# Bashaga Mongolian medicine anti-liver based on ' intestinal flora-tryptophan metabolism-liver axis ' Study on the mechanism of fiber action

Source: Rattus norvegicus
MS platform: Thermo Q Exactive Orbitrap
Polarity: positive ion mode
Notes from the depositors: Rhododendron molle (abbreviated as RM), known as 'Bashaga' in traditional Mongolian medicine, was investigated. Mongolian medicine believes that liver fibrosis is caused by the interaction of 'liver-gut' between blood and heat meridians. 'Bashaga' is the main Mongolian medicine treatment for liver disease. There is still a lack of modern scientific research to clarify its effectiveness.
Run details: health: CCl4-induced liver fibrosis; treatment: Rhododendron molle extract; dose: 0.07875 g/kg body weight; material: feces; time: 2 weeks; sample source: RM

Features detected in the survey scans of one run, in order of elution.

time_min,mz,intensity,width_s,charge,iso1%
3.03,267.170,7.1e5,24,-,-
3.03,302.139,6.3e5,9,-,-
3.03,314.207,6.2e5,9,-,-
3.03,218.093,5.6e5,9,-,-
3.03,219.113,5.5e5,15,-,-
3.03,233.129,5.3e5,15,-,-
3.03,211.144,5.0e5,28,-,-
3.03,183.989,5.0e5,49,-,-
3.03,293.150,4.9e5,21,-,-
3.03,362.208,4.3e5,9,-,-
3.03,198.124,4.0e5,13,-,-
3.03,236.128,3.6e5,23,-,-
3.03,294.181,3.5e5,15,-,-
3.03,255.170,3.4e5,21,-,-
3.03,318.145,3.4e5,11,-,-
3.03,348.155,3.3e5,11,-,-
3.03,258.134,3.3e5,40,-,-
3.03,307.129,2.4e5,19,-,-
3.03,320.161,2.2e5,15,-,-
3.07,255.134,1.9e6,17,1,10
3.07,339.192,8.0e5,15,-,-
3.07,140.071,7.6e5,13,-,-
3.07,216.123,6.2e5,15,-,-
3.07,183.077,3.5e5,25,-,-
3.07,130.065,3.4e5,30,-,-
3.07,187.144,2.9e5,9,-,-
3.07,331.166,2.8e5,15,-,-
3.07,292.129,2.7e5,11,-,-
3.07,290.171,2.0e5,11,-,-
3.10,206.045,1.9e6,9,-,-
3.10,257.186,8.4e5,9,-,-
3.10,183.102,7.6e5,13,-,-
3.10,253.118,6.9e5,30,-,-
3.10,254.102,6.2e5,11,-,-
3.10,178.991,5.7e5,83,-,-
3.10,304.187,4.8e5,13,-,-
3.10,246.080,4.2e5,9,-,-
3.10,264.160,3.9e5,15,-,-
3.10,156.102,3.7e5,11,-,-
3.10,286.176,3.5e5,25,-,-
